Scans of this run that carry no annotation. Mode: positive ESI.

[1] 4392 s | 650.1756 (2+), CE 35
MZ: [525.284,524.499]
abundance: [4,100]

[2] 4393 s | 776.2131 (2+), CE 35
MZ: [913.392,830.584,759.950,759.069,579.064,526.067,525.009,523.347,508.150,506.898]
abundance: [21,36,36,59,24,57,100,18,18,90]

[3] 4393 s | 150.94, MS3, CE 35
MZ: [122.495]
abundance: [100]

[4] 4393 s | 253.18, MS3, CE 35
MZ: [183.468,131.170]
abundance: [79,100]

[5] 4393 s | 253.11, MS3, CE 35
MZ: [238.251,225.266,223.283,197.302,191.828,171.380,169.152,150.978]
abundance: [18,27,10,6,5,23,17,100]

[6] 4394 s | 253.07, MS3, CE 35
MZ: [239.128,238.140,226.194,224.989,197.052,185.283,182.186,150.993,141.073,129.032]
abundance: [8,56,4,18,13,4,5,100,6,20]

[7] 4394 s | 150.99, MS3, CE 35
MZ: [124.835,122.875,94.826]
abundance: [27,100,31]

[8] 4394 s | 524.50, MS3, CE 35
MZ: [419.223,418.394,407.230,399.342,398.519]
abundance: [2,3,1,5,100]

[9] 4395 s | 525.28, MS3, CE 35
MZ: [418.596,406.987,399.236,398.574]
abundance: [3,2,2,100]

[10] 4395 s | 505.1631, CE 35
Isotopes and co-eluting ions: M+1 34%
MZ: [253.088]
abundance: [100]

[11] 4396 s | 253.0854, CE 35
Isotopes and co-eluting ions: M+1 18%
MZ: [238.966,238.081,226.149,225.092,197.059,179.078,151.983,150.957,128.919]
abundance: [7,15,4,19,3,3,15,100,7]

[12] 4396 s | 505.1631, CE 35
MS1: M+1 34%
MZ: [489.508,488.867,429.505,371.344,344.934,306.231,254.174,253.127,183.021,155.934]
abundance: [6,12,9,4,7,6,100,52,7,5]

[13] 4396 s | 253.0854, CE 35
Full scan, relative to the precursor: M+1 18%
MZ: [240.231,239.172,226.176,198.083,168.090,153.144,152.007,150.992,129.948,129.005]
abundance: [10,32,28,11,10,19,100,86,8,9]

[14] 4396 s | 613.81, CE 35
MZ: [596.236,595.105,568.227,567.013,487.569,433.375,362.166,360.956,344.272,314.993]
abundance: [30,35,33,47,54,34,29,100,34,26]

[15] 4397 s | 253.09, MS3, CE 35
MZ: [184.586,180.843,168.965,166.922,151.001,128.942,104.971]
abundance: [8,4,7,9,100,5,4]

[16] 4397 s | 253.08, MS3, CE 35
MZ: [238.067,225.125,211.054,185.433,183.119,167.162,151.071,129.233,106.934]
abundance: [51,41,5,10,6,4,100,10,5]

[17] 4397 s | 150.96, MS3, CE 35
MZ: [133.108,107.231,78.932]
abundance: [100,26,21]

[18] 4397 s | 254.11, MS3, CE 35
MZ: [251.819,239.222,225.919,186.017,168.005,167.221,152.071,150.969,130.092,129.133]
abundance: [16,42,15,6,4,11,50,100,6,4]

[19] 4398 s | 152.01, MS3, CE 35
MZ: [124.553,108.049,96.214]
abundance: [89,21,100]

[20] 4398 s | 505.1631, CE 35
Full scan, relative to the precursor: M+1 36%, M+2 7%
MZ: [253.087]
abundance: [100]

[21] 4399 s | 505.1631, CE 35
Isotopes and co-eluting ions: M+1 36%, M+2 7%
MZ: [487.477,475.484,463.382,449.299,448.300,434.062,333.220,267.008,255.165,253.214]
abundance: [33,12,6,12,6,12,8,13,15,100]

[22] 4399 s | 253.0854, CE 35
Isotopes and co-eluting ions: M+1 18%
MZ: [240.114,239.177,227.133,226.121,198.198,170.030,152.987,152.088,151.003,128.936]
abundance: [11,40,7,23,12,7,15,100,83,5]

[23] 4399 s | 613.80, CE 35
MZ: [597.482,596.049,595.028,568.286,487.813,378.687,361.100,344.109,341.992,252.932]
abundance: [15,28,65,19,14,19,100,14,10,24]

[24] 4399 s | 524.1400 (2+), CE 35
MZ: [418.398,412.334,408.400,407.399,406.524,398.827,398.201]
abundance: [4,1,3,3,2,38,100]

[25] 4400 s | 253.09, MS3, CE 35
MZ: [251.128,237.987,196.896,182.093,150.997,129.040]
abundance: [16,10,18,9,100,20]

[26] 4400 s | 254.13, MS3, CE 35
MZ: [239.131,226.158,210.835,198.056,180.207,179.357,152.074,151.033,141.087,128.985]
abundance: [26,23,11,14,12,10,94,100,12,9]

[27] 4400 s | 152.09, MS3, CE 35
MZ: [107.922]
abundance: [100]

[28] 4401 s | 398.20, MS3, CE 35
MZ: [339.667,292.684,289.755,287.454,280.886,272.732,272.095,253.071]
abundance: [1,2,2,2,48,23,100,3]

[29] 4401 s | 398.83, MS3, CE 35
MZ: [292.614,290.183,281.642,280.896,272.758,272.142,253.206]
abundance: [6,2,3,33,20,100,3]

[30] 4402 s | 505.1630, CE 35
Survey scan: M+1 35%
MZ: [496.878,487.510,465.403,432.517,287.012,261.188,254.799,254.071,253.206,197.163]
abundance: [15,10,9,11,11,11,15,100,98,11]

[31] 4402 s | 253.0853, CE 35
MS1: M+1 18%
MZ: [240.033,239.045,238.082,226.127,197.844,152.937,151.982,150.995,130.042,128.983]
abundance: [13,32,7,19,6,20,100,81,9,11]

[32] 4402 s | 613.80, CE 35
MZ: [596.122,595.305,583.469,578.335,568.298,567.633,555.322,467.102,361.930,361.072]
abundance: [33,70,40,36,27,100,35,25,30,72]

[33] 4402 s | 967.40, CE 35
MZ: [903.169,742.681,715.366,714.613,713.086,595.536,579.274,548.177,461.277,444.151]
abundance: [25,36,100,92,24,21,19,63,26,62]

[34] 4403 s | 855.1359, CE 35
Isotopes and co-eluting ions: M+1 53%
MZ: [710.516,686.029,639.311,603.195,596.007,539.330,472.364,425.397,385.266,314.955]
abundance: [29,24,13,100,8,7,11,20,7,11]

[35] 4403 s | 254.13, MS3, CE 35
MZ: [239.082,226.032,211.941,211.274,198.057,183.344,165.138,152.029,151.099,130.152]
abundance: [33,16,9,10,10,8,6,100,35,11]

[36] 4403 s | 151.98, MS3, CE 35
MZ: [144.134,123.837,61.967]
abundance: [48,100,73]

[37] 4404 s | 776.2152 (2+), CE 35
MZ: [1050.377,995.849,942.775,821.621,758.361,736.887,684.730,586.097,514.290,285.124]
abundance: [40,100,51,38,37,76,42,92,41,55]

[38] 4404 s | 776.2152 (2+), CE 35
MZ: [1106.097,1105.249,813.383,758.128,741.440,740.464,736.907,583.078,524.048,506.849]
abundance: [62,43,100,53,37,63,92,41,78,43]

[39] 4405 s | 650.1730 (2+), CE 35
MZ: [524.161,398.522,397.902]
abundance: [100,2,6]

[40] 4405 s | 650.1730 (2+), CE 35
MZ: [524.225,398.146]
abundance: [100,2]

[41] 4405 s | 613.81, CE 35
MZ: [598.620,595.828,514.326,487.410,459.248,365.262,361.987,361.131,344.105,315.092]
abundance: [52,59,25,74,34,28,24,100,23,25]

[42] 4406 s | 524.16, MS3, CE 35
MZ: [418.480,417.358,399.388,398.267]
abundance: [5,1,1,100]

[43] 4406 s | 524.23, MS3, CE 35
MZ: [438.432,418.960,412.599,409.220,406.167,398.328,319.689,305.191,274.430,253.005]
abundance: [1,2,1,2,3,100,1,1,1,2]

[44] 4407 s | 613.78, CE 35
MZ: [596.390,594.922,567.282,540.286,523.537,481.434,454.006,359.957,315.082,238.270]
abundance: [16,9,60,44,39,100,54,68,26,20]

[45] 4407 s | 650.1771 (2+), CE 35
MZ: [632.433,619.684,606.258,605.304,524.194,461.588,433.780,398.128,344.825,308.059]
abundance: [2,2,3,2,100,2,4,18,2,4]

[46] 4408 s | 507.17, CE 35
MZ: [489.192,473.496,449.198,384.704,280.152,255.216,225.019,127.863]
abundance: [39,35,40,14,100,77,18,12]

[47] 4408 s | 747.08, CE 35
MZ: [729.415,723.443,692.838,685.561,655.475,643.345,496.679,484.875,464.348,368.174]
abundance: [100,54,27,35,29,25,28,28,28,21]

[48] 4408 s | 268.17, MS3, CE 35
MZ: [252.163,212.157,184.140,166.011]
abundance: [5,100,2,2]

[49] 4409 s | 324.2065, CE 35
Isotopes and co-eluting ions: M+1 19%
MZ: [268.156,212.047]
abundance: [100,3]

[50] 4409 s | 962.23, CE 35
MZ: [943.884,931.777,915.221,883.116,851.573,816.566,801.992,787.246,577.841]
abundance: [41,62,29,100,33,90,10,17,52]

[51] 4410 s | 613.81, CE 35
MZ: [601.729,595.745,590.276,579.435,577.054,567.293,549.325,526.475,362.058,361.087]
abundance: [66,78,32,28,44,75,45,28,28,100]

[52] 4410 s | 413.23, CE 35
MZ: [395.227,376.948,339.399,319.092,313.263,285.143,265.178,255.108,234.957,214.959]
abundance: [100,20,24,18,36,28,28,29,19,19]

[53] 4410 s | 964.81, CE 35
MZ: [946.313,942.628,934.925,920.729,920.099,906.422,901.760,887.236,781.082,441.134]
abundance: [42,29,100,29,32,35,59,58,25,29]

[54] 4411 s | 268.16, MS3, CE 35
MZ: [252.221,212.108]
abundance: [3,100]

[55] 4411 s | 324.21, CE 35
MZ: [268.137,212.075]
abundance: [100,3]

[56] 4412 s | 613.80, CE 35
MZ: [597.560,580.209,567.257,475.357,427.169,420.722,402.045,360.142,356.317,233.232]
abundance: [13,17,16,39,16,30,100,21,19,17]

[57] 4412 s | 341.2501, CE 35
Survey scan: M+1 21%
MZ: [332.718,323.258,305.289,299.357,247.142,245.190,231.143,223.152,211.088,135.023]
abundance: [2,100,2,3,3,2,2,2,2,3]

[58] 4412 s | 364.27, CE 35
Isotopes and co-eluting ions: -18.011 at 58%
MZ: [347.349,328.230,327.285,315.174,305.209,246.771,245.198,203.137,174.982,151.014]
abundance: [57,16,9,10,100,17,24,27,11,10]

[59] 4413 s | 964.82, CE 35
MZ: [938.591,934.552,920.525,900.887,873.084,861.975,854.966,828.460,657.493,490.143]
abundance: [30,77,100,65,23,31,29,39,40,32]

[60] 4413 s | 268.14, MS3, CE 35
MZ: [252.140,212.050,183.904]
abundance: [4,100,3]

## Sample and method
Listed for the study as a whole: food metagenome, blank sample
Instrument: LTQ-FT (Thermo Fisher Scientific)
Sample: food: Yogurt; organism: food metagenome
Title: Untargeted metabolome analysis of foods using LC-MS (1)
